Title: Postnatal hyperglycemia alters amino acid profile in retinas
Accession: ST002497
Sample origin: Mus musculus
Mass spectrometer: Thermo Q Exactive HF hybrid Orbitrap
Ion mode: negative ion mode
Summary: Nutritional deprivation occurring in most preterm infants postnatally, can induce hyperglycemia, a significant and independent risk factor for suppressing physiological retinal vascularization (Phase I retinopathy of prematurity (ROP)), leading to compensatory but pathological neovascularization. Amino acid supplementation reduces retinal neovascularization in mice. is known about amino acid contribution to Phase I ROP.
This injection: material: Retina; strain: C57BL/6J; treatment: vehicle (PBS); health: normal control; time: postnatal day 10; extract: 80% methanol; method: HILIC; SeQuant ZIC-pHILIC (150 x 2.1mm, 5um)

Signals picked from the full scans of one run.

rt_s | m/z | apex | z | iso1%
70 | 268.9240 | 2.9e4 | - | -
70 | 140.9769 | 2.5e4 | - | -
77 | 276.9311 | 2.0e4 | - | -
78 | 258.9205 | 2.8e4 | - | -
78 | 134.9719 | 2.4e4 | - | -
78 | 360.8877 | 1.7e4 | - | -
81 | 143.0351 | 2.2e4 | - | -
85 | 204.0881 | 8.3e4 | - | -
85 | 120.0191 | 3.7e4 | - | -
85 | 206.9490 | 2.9e4 | - | -
85 | 117.0445 | 2.6e4 | - | -
85 | 197.0823 | 2.2e4 | - | -
85 | 176.0930 | 2.1e4 | - | -
85 | 254.1154 | 1.9e4 | - | -
86 | 106.0198 | 9.5e4 | - | -
86 | 183.0666 | 6.1e4 | - | -
86 | 196.0619 | 4.7e4 | - | -
86 | 156.0555 | 4.5e4 | - | -
86 | 155.0352 | 3.8e4 | - | -
86 | 142.0398 | 3.2e4 | - | -
86 | 213.0773 | 1.9e4 | - | -
86 | 131.0602 | 1.7e4 | - | -
87 | 210.0776 | 8.9e4 | - | -
87 | 90.9702 | 2.6e4 | - | -
87 | 251.1044 | 2.5e4 | - | -
89 | 106.0592 | 1.1e5 | 1 | 7
89 | 187.0615 | 1.1e5 | 1 | 8
89 | 116.0242 | 1.0e5 | - | -
89 | 214.0726 | 6.8e4 | - | -
89 | 147.0300 | 3.5e4 | - | -
89 | 180.0768 | 3.2e4 | - | -
89 | 199.0616 | 2.7e4 | - | -
89 | 269.1152 | 2.6e4 | - | -
89 | 151.0694 | 2.5e4 | - | -
89 | 188.0819 | 2.0e4 | - | -
89 | 172.0505 | 2.0e4 | - | -
89 | 222.0777 | 1.8e4 | - | -
89 | 245.1149 | 1.8e4 | - | -
89 | 181.0509 | 1.8e4 | - | -
89 | 192.0768 | 1.7e4 | - | -
95 | 106.0599 | 6.9e4 | - | -
95 | 107.0554 | 2.5e4 | - | -
96 | 106.0205 | 6.7e4 | - | -
103 | 312.0107 | 3.4e4 | - | -
103 | 154.9461 | 2.7e4 | - | -
104 | 121.0282 | 3.8e4 | - | -
111 | 106.0205 | 7.5e4 | - | -
111 | 106.0600 | 7.4e4 | - | -
111 | 107.0555 | 2.5e4 | - | -
112 | 143.0351 | 2.8e4 | - | -
112 | 119.0350 | 2.3e4 | - | -
118 | 232.9240 | 2.4e4 | - | -
119 | 184.9669 | 6.8e4 | - | -
119 | 320.8950 | 2.7e4 | - | -
119 | 173.9564 | 2.4e4 | - | -
120 | 144.9742 | 1.6e5 | - | -
120 | 294.9031 | 7.5e4 | - | -
120 | 334.8958 | 4.6e4 | - | -
120 | 206.0459 | 4.2e4 | - | -
120 | 206.9490 | 2.4e4 | - | -
120 | 145.9823 | 1.9e4 | - | -
120 | 235.9529 | 1.9e4 | - | -
122 | 134.0711 | 1.5e5 | 1 | 10
122 | 82.0286 | 1.5e5 | - | -
122 | 161.0821 | 1.3e5 | - | -
122 | 107.0239 | 1.3e5 | - | -
122 | 106.0594 | 1.2e5 | 1 | 7
122 | 84.0191 | 1.2e5 | - | -
122 | 162.0773 | 1.2e5 | - | -
122 | 160.0617 | 1.0e5 | - | -
122 | 135.0551 | 6.3e4 | - | -
122 | 137.0457 | 5.9e4 | - | -
122 | 110.0428 | 5.5e4 | - | -
122 | 166.0610 | 5.4e4 | - | -
122 | 174.0662 | 5.3e4 | - | -
122 | 167.0564 | 5.0e4 | - | -
122 | 231.0993 | 4.7e4 | - | -
122 | 107.0549 | 4.3e4 | - | -
122 | 123.0663 | 4.0e4 | - | -
122 | 143.0351 | 3.8e4 | - | -
122 | 137.0708 | 3.6e4 | - | -
122 | 250.0361 | 3.5e4 | - | -
122 | 168.0767 | 3.3e4 | - | -
122 | 234.0989 | 3.3e4 | - | -
122 | 149.0820 | 3.2e4 | - | -
122 | 220.9355 | 2.7e4 | - | -
122 | 215.1042 | 2.7e4 | - | -
122 | 181.0720 | 2.5e4 | - | -
122 | 119.0350 | 2.4e4 | - | -
122 | 246.0990 | 2.0e4 | - | -
122 | 93.0446 | 2.0e4 | - | -
122 | 149.0708 | 2.0e4 | - | -
122 | 144.0429 | 1.8e4 | - | -
122 | 248.9726 | 1.7e4 | - | -
126 | 156.9419 | 1.8e4 | - | -
127 | 194.9388 | 2.5e4 | - | -
128 | 105.9348 | 8.5e4 | - | -
128 | 272.0182 | 2.6e4 | - | -
133 | 121.0282 | 3.6e4 | - | -
134 | 106.0196 | 8.5e4 | - | -
134 | 170.9958 | 2.8e4 | - | -
139 | 121.0282 | 4.3e4 | - | -
139 | 222.8398 | 1.7e4 | - | -
141 | 887.5562 | 4.4e4 | - | -
143 | 788.5452 | 3.8e4 | - | -
143 | 159.0301 | 2.4e4 | - | -
143 | 95.0603 | 2.4e4 | - | -
145 | 416.7604 | 9.8e4 | 2 | 48
145 | 438.7447 | 2.0e4 | - | -
147 | 821.5752 | 1.6e5 | - | -
147 | 886.5541 | 1.6e5 | - | -
147 | 762.5085 | 1.6e5 | 1 | 44
147 | 746.5135 | 1.1e5 | 1 | 65
147 | 536.5046 | 1.1e5 | 1 | 38
147 | 894.5874 | 8.7e4 | 1 | 48
147 | 788.5239 | 7.2e4 | 1 | 42
147 | 564.5358 | 7.2e4 | 1 | 37
147 | 353.2153 | 6.8e4 | - | -
147 | 857.5193 | 6.7e4 | 1 | 40
147 | 772.5290 | 6.2e4 | 1 | 54
147 | 883.5349 | 6.0e4 | 1 | 54
147 | 848.6035 | 5.8e4 | - | -
147 | 240.0586 | 5.6e4 | - | -
147 | 367.2307 | 5.5e4 | - | -
147 | 810.5297 | 4.9e4 | 1 | 72
147 | 774.5447 | 4.6e4 | 1 | 49
147 | 878.4981 | 4.6e4 | 1 | 59
147 | 125.8991 | 4.3e4 | - | -
147 | 404.7604 | 4.1e4 | - | -
147 | 871.5909 | 4.0e4 | - | -
147 | 421.2262 | 3.4e4 | - | -
147 | 750.5452 | 3.1e4 | - | -
147 | 738.5088 | 2.9e4 | - | -
147 | 226.0838 | 2.9e4 | - | -
147 | 241.0558 | 2.8e4 | - | -
147 | 149.0084 | 2.7e4 | - | -
147 | 315.0749 | 2.7e4 | - | -
147 | 214.1090 | 2.5e4 | - | -
147 | 253.0837 | 2.2e4 | - | -
147 | 786.5295 | 2.2e4 | - | -
147 | 297.0467 | 2.1e4 | - | -
147 | 270.1104 | 2.1e4 | - | -
147 | 339.0868 | 1.8e4 | - | -
147 | 832.5138 | 1.8e4 | - | -
148 | 90.0086 | 1.4e5 | - | -
148 | 213.0885 | 1.4e5 | - | -
148 | 202.0725 | 1.2e5 | - | -
148 | 106.0597 | 1.1e5 | - | -
148 | 225.0887 | 1.1e5 | - | -
148 | 161.0457 | 1.0e5 | - | -
148 | 200.0932 | 9.9e4 | - | -
148 | 106.0202 | 9.7e4 | - | -
148 | 174.0774 | 8.6e4 | - | -
148 | 191.0928 | 8.4e4 | - | -
148 | 401.1998 | 8.4e4 | 1 | 23
148 | 212.0933 | 8.1e4 | - | -
148 | 188.0567 | 7.4e4 | - | -
148 | 223.0276 | 7.2e4 | - | -
148 | 151.0613 | 7.1e4 | - | -
148 | 766.5413 | 7.1e4 | 1 | 51
148 | 135.0300 | 7.0e4 | - | -
148 | 199.0728 | 5.7e4 | - | -
148 | 239.1043 | 5.6e4 | - | -
148 | 201.0884 | 5.6e4 | - | -
148 | 237.0887 | 5.4e4 | - | -
148 | 146.0347 | 5.2e4 | - | -
148 | 252.0997 | 4.8e4 | - | -
148 | 80.0242 | 4.8e4 | - | -
148 | 108.0320 | 4.8e4 | - | -
148 | 200.0569 | 4.5e4 | - | -
148 | 176.0818 | 4.5e4 | - | -
148 | 176.0567 | 4.3e4 | - | -
148 | 143.0351 | 4.0e4 | - | -
148 | 381.2464 | 3.6e4 | - | -
148 | 166.0393 | 3.4e4 | - | -
148 | 314.0774 | 3.3e4 | - | -
148 | 187.0808 | 3.2e4 | - | -
148 | 119.0350 | 3.1e4 | - | -
148 | 92.0323 | 3.1e4 | - | -
148 | 224.0934 | 3.0e4 | - | -
148 | 716.5244 | 2.7e4 | - | -
148 | 232.0832 | 2.7e4 | - | -
148 | 89.0133 | 2.7e4 | - | -
148 | 147.0300 | 2.7e4 | - | -
148 | 197.0571 | 2.5e4 | - | -
148 | 182.0462 | 2.5e4 | - | -
148 | 240.0996 | 2.5e4 | - | -
148 | 562.5202 | 2.5e4 | - | -
148 | 264.0998 | 2.5e4 | - | -
148 | 215.0930 | 2.4e4 | - | -
148 | 250.0841 | 2.2e4 | - | -
148 | 240.0883 | 1.9e4 | - | -
148 | 167.0366 | 1.7e4 | - | -
150 | 82.0286 | 1.2e5 | - | -
150 | 243.0993 | 7.3e4 | - | -
150 | 117.0194 | 6.4e4 | - | -
150 | 148.0616 | 6.0e4 | - | -
150 | 104.0242 | 5.6e4 | - | -
150 | 218.1039 | 4.3e4 | - | -
150 | 325.0788 | 4.2e4 | - | -
150 | 169.0509 | 3.7e4 | - | -
150 | 178.0611 | 3.3e4 | - | -
150 | 223.0729 | 3.2e4 | - | -
150 | 172.0698 | 3.0e4 | - | -
150 | 170.0461 | 2.8e4 | - | -
150 | 152.0817 | 2.6e4 | - | -
150 | 67.0289 | 2.6e4 | - | -
150 | 84.0442 | 2.5e4 | - | -
150 | 215.0677 | 2.1e4 | - | -
150 | 199.0809 | 1.9e4 | - | -
150 | 253.1201 | 1.8e4 | - | -
152 | 311.2690 | 8.8e4 | - | -
152 | 339.2322 | 8.8e4 | 1 | 38
152 | 116.9332 | 7.4e4 | - | -
152 | 183.0103 | 6.8e4 | - | -
152 | 325.2916 | 4.8e4 | - | -
152 | 297.0608 | 4.4e4 | - | -
152 | 250.1444 | 3.5e4 | - | -
152 | 355.2637 | 3.2e4 | - | -
152 | 297.2468 | 3.1e4 | - | -
152 | 137.0537 | 2.8e4 | - | -
152 | 160.0698 | 2.6e4 | - | -
152 | 158.0541 | 2.3e4 | - | -
152 | 279.1632 | 2.2e4 | - | -
152 | 354.2185 | 1.9e4 | - | -
153 | 323.1682 | 1.6e5 | 1 | 22
153 | 359.1531 | 1.5e5 | 1 | 31
153 | 866.5559 | 1.3e5 | 1 | 62
153 | 766.5226 | 1.2e5 | 1 | 46
153 | 447.1339 | 1.2e5 | 1 | 21
153 | 277.1839 | 1.1e5 | - | -
153 | 842.5561 | 9.5e4 | 1 | 55
153 | 818.5561 | 8.9e4 | 1 | 50
153 | 329.2480 | 8.3e4 | - | -
153 | 337.1839 | 7.4e4 | - | -
153 | 331.2637 | 7.4e4 | - | -
153 | 722.5135 | 6.4e4 | 1 | 37
153 | 345.1103 | 6.3e4 | - | -
153 | 846.5873 | 5.1e4 | 1 | 60
153 | 321.2429 | 4.9e4 | - | -
153 | 822.5777 | 4.8e4 | - | -
153 | 121.0282 | 4.4e4 | - | -
153 | 307.2638 | 4.2e4 | - | -
153 | 319.1910 | 3.8e4 | - | -
153 | 309.2795 | 3.6e4 | - | -
153 | 305.2152 | 3.0e4 | - | -
153 | 240.0624 | 3.0e4 | - | -
153 | 354.3372 | 2.7e4 | - | -
153 | 269.2482 | 2.7e4 | - | -
153 | 834.5076 | 2.5e4 | - | -
153 | 301.2532 | 2.4e4 | - | -
153 | 179.0562 | 2.3e4 | - | -
153 | 628.5167 | 1.9e4 | - | -
153 | 370.2957 | 1.9e4 | - | -
155 | 283.1369 | 1.6e5 | 1 | 22
155 | 297.2431 | 1.1e5 | - | -
155 | 305.2482 | 8.6e4 | 1 | 26
155 | 301.2168 | 8.4e4 | 1 | 22
155 | 277.2169 | 7.9e4 | 1 | 30
155 | 870.5876 | 7.3e4 | - | -
155 | 449.1495 | 6.4e4 | - | -
155 | 291.1998 | 6.0e4 | - | -
155 | 279.1267 | 4.1e4 | - | -
155 | 419.1837 | 3.8e4 | - | -
155 | 336.3269 | 3.8e4 | - | -
155 | 345.2430 | 3.7e4 | - | -
155 | 849.6062 | 2.5e4 | - | -
155 | 315.1364 | 1.9e4 | - | -
157 | 281.1213 | 1.3e5 | 1 | 21
157 | 343.2273 | 1.1e5 | 1 | 26
157 | 281.1424 | 1.0e5 | - | -
157 | 385.1780 | 5.2e4 | - | -
157 | 548.2183 | 4.9e4 | - | -
157 | 241.2167 | 4.7e4 | - | -
157 | 327.1633 | 4.4e4 | - | -
157 | 763.5615 | 4.4e4 | - | -
157 | 299.2587 | 4.3e4 | - | -
157 | 436.2446 | 2.9e4 | - | -
157 | 341.1788 | 2.9e4 | - | -
157 | 125.8978 | 2.8e4 | - | -
157 | 312.2903 | 2.5e4 | - | -
158 | 277.1441 | 9.5e4 | - | -
158 | 317.2116 | 8.7e4 | - | -
158 | 249.1854 | 7.0e4 | - | -
158 | 209.0845 | 5.3e4 | - | -
158 | 251.2011 | 4.6e4 | - | -
158 | 289.0900 | 3.8e4 | - | -
158 | 135.0440 | 3.8e4 | - | -
158 | 209.1538 | 3.2e4 | - | -
158 | 291.1600 | 2.7e4 | - | -
160 | 248.0794 | 1.5e5 | 2 | 29
160 | 225.1853 | 1.3e5 | 1 | 18
160 | 293.2118 | 9.0e4 | - | -
160 | 269.2118 | 6.3e4 | - | -
160 | 220.1460 | 5.8e4 | - | -
160 | 295.1546 | 5.6e4 | - | -
160 | 233.1540 | 5.2e4 | - | -
160 | 239.1282 | 5.2e4 | - | -
160 | 235.1367 | 5.0e4 | - | -
160 | 132.8666 | 4.2e4 | - | -
160 | 241.1802 | 4.0e4 | - | -
160 | 335.2223 | 3.7e4 | - | -
160 | 205.1589 | 3.1e4 | - | -
160 | 237.1490 | 3.1e4 | - | -
160 | 247.1698 | 2.9e4 | - | -
160 | 355.1676 | 2.6e4 | - | -
160 | 97.0283 | 2.2e4 | - | -
160 | 255.1591 | 2.2e4 | - | -
160 | 96.0317 | 1.9e4 | - | -
162 | 309.1702 | 1.4e5 | 1 | 19
162 | 279.1961 | 8.4e4 | - | -
162 | 213.1852 | 7.0e4 | - | -
162 | 271.2275 | 5.9e4 | - | -
162 | 239.1646 | 5.3e4 | - | -
162 | 244.1371 | 5.2e4 | - | -
162 | 319.1546 | 5.1e4 | - | -
162 | 241.0715 | 4.0e4 | - | -
162 | 235.1697 | 4.0e4 | - | -
162 | 307.1546 | 3.4e4 | - | -
162 | 263.0742 | 3.3e4 | - | -
162 | 195.1382 | 3.2e4 | - | -
162 | 311.2223 | 2.6e4 | - | -
162 | 429.1550 | 2.6e4 | - | -
162 | 123.0664 | 2.4e4 | - | -
162 | 134.8637 | 2.3e4 | - | -
162 | 222.8542 | 2.1e4 | - | -
162 | 309.2067 | 2.0e4 | - | -
162 | 223.1332 | 1.9e4 | - | -
164 | 197.1537 | 1.3e5 | - | -
164 | 249.1490 | 5.1e4 | - | -
164 | 121.0282 | 4.6e4 | - | -
164 | 336.1271 | 4.2e4 | - | -
164 | 119.0490 | 2.9e4 | - | -
164 | 207.1382 | 2.8e4 | - | -
164 | 209.1175 | 2.8e4 | - | -
164 | 243.1959 | 2.5e4 | - | -
164 | 293.2665 | 2.4e4 | - | -
164 | 305.1391 | 2.4e4 | - | -
164 | 446.1815 | 2.1e4 | - | -
164 | 201.1487 | 1.9e4 | - | -
164 | 281.2117 | 1.7e4 | - | -
165 | 215.9697 | 9.2e4 | - | -
165 | 333.2067 | 8.8e4 | - | -
165 | 315.2536 | 5.6e4 | - | -
165 | 215.1644 | 4.3e4 | - | -
165 | 524.2987 | 3.8e4 | - | -
165 | 313.2380 | 3.7e4 | - | -
165 | 241.1439 | 3.5e4 | - | -
165 | 183.1380 | 3.3e4 | - | -
165 | 299.0259 | 3.3e4 | - | -
165 | 211.1331 | 3.1e4 | - | -
165 | 321.1701 | 3.1e4 | - | -
165 | 291.1234 | 2.9e4 | - | -
165 | 217.9668 | 2.6e4 | - | -
165 | 764.5648 | 2.0e4 | - | -
165 | 286.0904 | 1.9e4 | - | -
167 | 524.2782 | 1.4e5 | 1 | 33
167 | 298.1444 | 5.6e4 | - | -
167 | 213.1488 | 4.6e4 | - | -
167 | 599.3203 | 3.7e4 | - | -
167 | 568.2680 | 3.0e4 | - | -
167 | 619.2887 | 2.9e4 | - | -
167 | 315.1962 | 2.9e4 | - | -
167 | 296.1321 | 2.3e4 | - | -
169 | 169.1223 | 6.4e4 | - | -
169 | 353.2329 | 5.6e4 | - | -
169 | 297.1373 | 4.1e4 | - | -
169 | 584.3571 | 4.1e4 | - | -
169 | 249.0585 | 2.9e4 | - | -
169 | 257.9670 | 2.6e4 | - | -
169 | 481.3129 | 2.3e4 | - | -
169 | 196.0242 | 2.3e4 | - | -
169 | 261.0069 | 2.0e4 | - | -
171 | 187.1329 | 8.1e4 | - | -
171 | 119.0602 | 6.6e4 | - | -
171 | 158.0712 | 4.5e4 | - | -
171 | 241.0836 | 3.7e4 | - | -
171 | 107.0549 | 3.5e4 | - | -
171 | 143.0352 | 3.4e4 | - | -
171 | 170.0461 | 3.0e4 | - | -
171 | 132.0384 | 2.9e4 | - | -
171 | 117.0445 | 2.4e4 | - | -
171 | 179.0561 | 2.3e4 | - | -
171 | 224.0934 | 2.3e4 | - | -
171 | 215.0678 | 2.3e4 | - | -
171 | 125.0708 | 2.2e4 | - | -
171 | 151.0694 | 2.1e4 | - | -
171 | 232.0832 | 2.0e4 | - | -
171 | 206.0674 | 2.0e4 | - | -
171 | 215.1042 | 1.8e4 | - | -
171 | 197.0822 | 1.7e4 | - | -
172 | 227.0706 | 1.3e5 | - | -
172 | 500.2782 | 7.6e4 | 1 | 27
172 | 116.9273 | 5.8e4 | - | -
172 | 253.1440 | 5.7e4 | - | -
172 | 209.0939 | 4.0e4 | - | -
172 | 270.1164 | 3.7e4 | - | -
172 | 163.1117 | 3.6e4 | - | -
172 | 199.1330 | 3.1e4 | - | -
172 | 167.1067 | 1.9e4 | - | -
